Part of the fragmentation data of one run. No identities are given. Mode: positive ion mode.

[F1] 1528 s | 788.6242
[
177.1452=29
221.1881=15
265.2404=33
309.1984=33
313.3155=35
353.2456=39
357.3637=44
397.3063=31
400.8195=11
404.4240=24
406.4522=177
431.1591=13
441.4338=19
547.3788=42
595.5579=12
650.9611=49
683.3067=18
684.5574=15
718.8436=39
721.2734=11
727.6542=24
728.6665=10
741.5334=12
742.5479=10
751.5447=111
752.6504=25
753.5925=15
768.7372=31
769.6154=120
771.4919=999
772.6429=340
786.7213=33
]

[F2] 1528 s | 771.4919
[
177.1784=447
223.2517=215
265.2239=690
267.3134=235
283.3044=102
309.2854=744
313.3699=516
314.2819=208
353.3290=585
357.3288=744
358.2723=127
397.2851=226
398.2834=110
399.3543=121
401.4604=149
419.6718=94
441.3099=214
445.2426=155
485.4570=98
503.4780=190
507.6047=160
529.7715=114
547.4774=999
548.4460=175
551.6093=208
577.3250=91
664.6522=123
683.6118=699
684.6020=134
727.7618=576
728.7179=421
751.5076=950
752.5292=249
753.6859=112
754.6700=105
769.6859=106
]

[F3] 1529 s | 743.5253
[
175.0187=132
177.1585=571
221.1003=465
223.1719=97
255.2725=192
265.1152=493
267.2296=144
285.1997=789
286.2872=172
309.2845=512
329.3569=928
330.3683=91
353.3634=531
373.1342=178
397.3494=428
435.4547=151
441.4133=232
459.4483=111
461.3140=131
479.4359=192
485.4370=132
503.4753=108
505.2545=96
523.3685=146
529.2624=163
547.4097=999
548.3030=280
549.2954=82
567.4794=121
611.4019=264
637.3205=173
655.6224=674
656.7408=115
699.6156=730
700.6837=204
725.4816=142
]

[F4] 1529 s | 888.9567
[
221.1071=28
223.1529=15
265.1895=45
269.1261=44
281.2189=13
309.3723=47
353.3435=63
369.4298=55
397.2848=31
413.4136=67
441.2599=35
485.3486=30
527.4648=43
528.4224=25
529.3546=21
547.5377=32
591.5139=55
592.5456=25
611.4805=76
612.4973=25
651.5980=15
739.7039=16
783.6498=26
819.7224=184
820.6839=107
821.6634=44
827.5443=41
828.6981=21
851.4500=14
868.7928=105
869.7740=160
871.0200=214
871.6973=999
872.5981=481
873.7444=72
886.6829=43
]

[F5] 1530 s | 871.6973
[
177.1604=148
221.2695=193
309.2591=295
353.1276=350
369.4218=844
370.4251=115
397.2112=361
413.3513=886
414.3934=217
441.3813=251
442.5030=112
485.4500=327
503.4910=137
527.4695=348
528.7115=232
529.5544=205
547.5437=103
563.5751=95
573.4261=131
589.3455=89
591.4128=999
592.5625=116
608.6595=105
651.7387=140
677.4872=236
695.2904=94
737.6662=79
740.7437=115
765.4725=187
783.6381=380
784.6947=329
827.6537=593
828.7557=97
852.6183=130
853.4739=195
870.0449=103
]

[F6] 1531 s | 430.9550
[
227.0411=192
294.9487=227
296.1171=12
362.9320=999
363.9373=48
366.3119=17
383.4340=20
384.3226=13
411.4136=15
412.1970=60
413.2276=38
]

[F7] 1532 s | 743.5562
[
161.1494=139
175.1281=107
177.2185=576
221.2802=425
223.1684=113
255.2953=177
265.2943=433
267.2559=105
285.3004=672
286.3184=94
309.3033=388
311.3508=95
329.2527=886
330.3615=154
353.2437=514
391.4094=77
397.2396=337
435.4971=114
441.4488=266
459.4802=107
479.5054=236
485.4291=100
503.5170=123
523.5560=189
529.3865=145
547.5075=999
548.5047=186
549.3530=122
567.4538=125
611.5454=194
637.3682=80
655.5093=600
656.5729=157
699.4935=512
700.5314=197
725.4407=117
]

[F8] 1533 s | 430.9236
[
227.0636=153
295.0325=182
296.0702=13
362.8409=999
364.0106=48
]

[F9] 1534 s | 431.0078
[
226.9380=195
294.9934=207
296.1898=14
350.2681=22
362.9651=999
364.1001=51
366.3711=15
383.2586=25
384.2607=17
411.6536=29
412.3082=48
413.3155=33
429.3289=10
]

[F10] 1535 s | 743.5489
[
161.1693=68
175.1466=83
177.1844=371
219.2773=86
221.1010=314
241.1855=73
265.2255=360
285.2224=590
286.2637=104
309.1483=410
311.2256=77
327.2993=74
329.2643=738
330.3243=89
353.3126=432
397.2349=244
435.4169=75
441.4477=162
459.3110=111
479.5712=138
485.4389=149
503.4122=77
523.4813=183
547.4643=999
548.4249=155
549.4445=85
567.4765=113
593.4167=77
611.5898=119
637.3428=156
655.5505=454
656.6037=155
699.6269=496
700.6591=151
723.4335=78
725.4477=157
]

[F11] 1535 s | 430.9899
[
227.0146=176
294.8723=222
296.0956=17
350.3808=29
362.9708=999
363.9969=53
366.2880=13
383.4627=18
411.3283=16
412.0766=66
413.2151=34
414.1842=14
422.3739=11
429.3394=12
]

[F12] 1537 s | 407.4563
[
360.3753=999
361.4359=250
]

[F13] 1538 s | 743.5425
[
161.1837=161
177.1320=420
221.2541=534
223.1858=137
265.2881=521
267.2839=118
285.3256=701
309.3032=398
329.3279=846
330.3681=175
353.2054=463
373.2544=78
397.1907=259
435.4294=79
441.3665=322
459.4442=127
461.2540=85
479.5368=114
485.3906=154
503.5415=72
505.2692=99
523.5917=171
529.4614=134
547.4057=999
548.5005=186
549.5386=92
567.5900=140
593.3610=71
611.5113=192
636.8399=71
637.7952=79
655.6290=742
656.6444=132
699.5618=623
700.5073=171
725.5703=111
]

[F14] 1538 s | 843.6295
[
175.2244=108
265.2277=728
297.2395=188
309.2645=657
311.2901=96
341.2748=853
353.2924=616
355.3800=131
385.3008=999
386.4494=196
397.2371=335
398.4546=119
429.2676=110
441.3475=318
473.2961=89
485.4769=295
491.5905=140
503.5385=225
529.4772=167
547.5179=106
579.5315=289
591.4734=972
592.4425=304
623.5204=170
687.6796=270
688.6606=127
689.7975=183
711.7719=146
712.5641=134
737.4230=172
755.8335=736
799.6949=589
800.7128=328
823.6699=153
825.6783=210
841.8626=777
]

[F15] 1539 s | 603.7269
[
123.0524=149
147.0825=62
161.1178=94
173.1974=72
209.2033=91
223.1861=62
233.2492=480
237.2766=105
251.2499=659
260.8537=62
262.2710=59
265.3022=155
277.2746=41
289.2870=38
308.2979=120
317.3196=133
335.3494=999
351.3498=35
353.3846=152
381.3825=37
403.7747=35
463.3505=33
511.5517=34
529.4922=326
530.5715=37
547.5148=107
548.5014=83
568.6573=59
]

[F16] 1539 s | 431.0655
[
227.0167=199
295.0096=198
296.3394=31
350.3268=21
362.9719=999
364.0447=52
366.3510=18
383.2039=24
384.2880=12
411.3881=18
412.1932=70
413.3058=37
422.4951=22
]

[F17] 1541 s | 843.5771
[
177.1808=296
221.1465=290
223.2351=105
265.1411=492
309.2560=489
341.3340=746
342.4029=90
353.2771=386
385.2719=808
386.3513=183
397.2034=193
441.3481=237
485.4299=260
503.5358=150
529.4182=108
535.5516=126
547.5232=81
561.1514=103
573.5139=84
579.5632=197
591.4770=999
592.5124=175
605.4421=76
623.6409=91
649.3741=128
667.6490=149
687.6428=110
688.8533=64
689.8439=74
711.5363=195
755.5908=550
756.7471=187
799.6543=551
800.5057=255
825.6284=79
841.6583=264
]

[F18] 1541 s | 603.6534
[
135.0801=298
137.1604=157
159.1375=30
161.1071=29
177.1490=179
187.2056=29
207.2508=29
223.1976=42
233.2853=444
234.2115=47
238.2583=41
252.2654=134
262.3165=40
263.2193=31
266.1927=60
308.3622=62
309.2805=45
318.3032=43
325.3755=106
335.3937=999
337.6931=32
353.4148=79
511.5648=42
529.6501=291
530.5658=142
547.6716=75
548.5707=68
586.7423=29
]

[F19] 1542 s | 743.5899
[
177.1380=577
221.1774=553
223.2032=150
241.2542=120
255.2992=791
256.3180=96
265.1848=458
267.1348=121
285.2844=710
309.3286=529
310.9944=120
329.2635=869
330.3903=168
353.3234=472
397.3671=420
435.3986=240
441.3596=359
459.2910=239
479.4924=102
485.4470=207
505.3448=147
523.5576=197
529.3115=118
547.4246=999
548.4367=225
549.4372=137
567.6494=130
593.4026=96
611.5272=240
655.5694=567
656.6651=160
699.4469=576
700.7687=196
723.6107=161
724.5396=175
725.5620=210
]

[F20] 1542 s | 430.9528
[
227.0741=196
294.9394=182
296.1619=65
296.9122=23
350.2254=15
362.9907=999
364.0543=58
366.2652=17
383.3271=16
384.3904=19
412.0186=95
413.1996=49
414.3427=13
422.5147=49
]

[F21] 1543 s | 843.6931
[
221.2170=397
223.2575=114
265.2995=405
309.2419=682
311.3571=77
341.3678=695
342.4211=106
353.3669=485
355.3391=77
385.2603=999
386.3203=146
397.3586=373
429.1182=71
441.3104=206
473.1870=87
485.3500=252
491.5457=74
529.4090=214
535.6623=205
547.5674=110
561.5634=140
579.5118=155
591.4898=928
592.5657=172
623.4414=172
649.4280=97
667.5571=141
693.4787=122
711.6226=101
737.4566=81
755.6747=501
756.6645=174
799.6589=373
800.6672=181
825.5166=113
841.6594=128
]

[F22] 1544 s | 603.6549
[
123.0815=206
133.1557=86
135.0661=778
145.1404=143
150.1430=62
151.1588=420
161.1577=68
165.1269=273
173.1618=66
179.1505=223
191.2085=174
201.2512=52
205.2198=148
234.2355=140
237.2332=125
251.3011=999
252.1944=141
307.3229=498
308.1947=107
309.3120=97
317.3609=209
325.3423=136
336.3157=245
353.2997=434
511.5916=62
512.7124=121
529.6604=891
530.7065=127
547.7737=112
548.5051=82
601.6379=119
]

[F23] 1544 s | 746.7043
[
603.6470=999
604.6150=437
605.6035=112
606.5872=19
728.9952=11
729.6314=111
730.5903=41
]

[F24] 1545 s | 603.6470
[
121.1646=120
131.1105=34
135.1408=381
136.1528=46
137.1663=113
147.0997=53
149.0948=389
151.1838=223
163.1657=185
169.1109=28
177.1869=124
178.1054=32
207.2542=35
219.2350=38
223.2531=72
233.2706=439
234.2147=87
235.1344=32
245.2750=42
277.1899=52
279.3215=999
280.2791=258
299.2144=34
307.2844=196
323.2341=32
336.3936=249
511.5127=77
512.6092=31
529.5385=423
530.5930=96
547.7925=65
548.8077=31
]

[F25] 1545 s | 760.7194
[
177.1884=27
221.2185=15
265.3089=28
285.2148=37
309.3328=27
353.2624=29
378.4521=90
397.2229=19
441.3267=11
459.4117=15
485.3911=13
487.3386=16
547.5159=61
548.6532=19
617.6424=48
618.7216=25
655.6299=17
663.4779=12
673.6134=13
692.6918=16
699.4625=24
700.6229=15
713.6718=15
723.5410=47
724.4624=25
725.4881=13
740.5434=30
741.6055=82
743.5018=999
744.5536=397
745.5215=68
748.9071=17
751.9016=14
757.8795=17
758.6945=36
760.7112=17
]

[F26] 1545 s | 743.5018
[
219.2078=90
221.1765=379
265.1014=627
285.3075=538
309.1945=521
329.1917=648
330.2921=138
353.4222=458
387.3049=145
397.3269=410
441.3799=265
459.4366=90
479.5374=167
480.4057=98
485.4213=114
489.4485=132
490.2977=109
503.5781=348
523.5049=122
524.6689=82
529.5301=147
547.5119=999
548.4319=158
567.6533=140
593.1955=132
611.5003=140
655.5887=654
656.7454=144
680.8400=83
699.7042=670
700.7600=217
723.5711=368
724.5044=180
725.5356=169
740.8268=151
741.6291=95
]

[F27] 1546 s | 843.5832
[
177.0941=365
221.2197=370
223.2487=85
265.1895=356
309.2448=383
311.2407=116
342.2789=86
353.2137=465
355.3774=76
385.2679=999
386.2604=108
397.2545=358
398.4189=107
441.2691=423
485.4163=177
503.4661=189
529.5560=112
535.5503=223
547.4921=80
561.4147=117
573.4317=156
579.6386=106
591.4655=960
592.3908=142
605.3198=94
623.4006=83
667.5099=119
693.3898=111
711.4935=169
737.5071=118
755.6091=622
756.7376=245
799.6352=646
800.6774=200
825.5311=149
841.7918=117
]

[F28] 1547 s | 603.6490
[
123.0499=78
145.1328=25
163.2013=174
165.2018=95
195.1981=51
201.2166=25
205.2469=61
209.1273=57
219.1696=33
223.2776=37
233.2446=430
234.2908=62
235.2341=39
252.2942=154
259.2993=31
262.3217=34
293.3665=34
309.3724=37
317.3309=63
325.4053=79
326.3754=38
335.3955=999
336.3451=181
337.4081=41
351.4284=51
407.4503=28
493.6004=33
529.5954=414
530.4704=91
547.6298=79
]

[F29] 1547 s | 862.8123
[
221.2131=17
265.1807=40
309.2993=36
341.3308=43
353.2475=38
385.3452=58
386.3867=16
397.2171=34
441.3209=16
485.4888=16
529.4066=10
591.3315=47
592.4227=16
755.6821=27
799.6790=21
800.7889=14
843.5952=999
844.6767=435
845.6934=137
846.7807=24
]

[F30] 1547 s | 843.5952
[
177.2239=311
219.2572=72
221.1475=246
249.0889=85
265.1941=466
309.3239=478
311.2825=82
341.2811=620
342.3221=136
353.2596=444
355.3860=95
385.3478=999
386.2552=125
397.3334=371
429.3129=95
441.4345=302
485.4628=202
503.4252=93
529.4010=165
535.4137=122
573.3939=133
579.6300=153
591.4760=857
592.4492=166
605.2178=110
623.5829=145
649.2075=84
667.6718=160
693.6682=74
711.5912=117
737.4739=106
755.6378=458
756.6879=132
799.6065=483
800.6617=195
825.5760=127
]

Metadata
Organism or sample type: Halalkaliarchaeum desulfuricum
Mass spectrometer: LTQ XL
Study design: Intact polar lipids of halo(alkali)philic archaea from hypersaline lakes were profiled, one run per strain. The design is a survey of lipid composition across species, with no experimental treatment.
Setting: hypersaline lake isolate
Material: archaeal biomass lipid extract
Title: Lipidome of archaea From Hypersaline Lakes2
Keywords: amylolytic natronoarchaea, sulfur-respiring haloarchaea, hypersaline lakes, lipids, archaea
MassIVE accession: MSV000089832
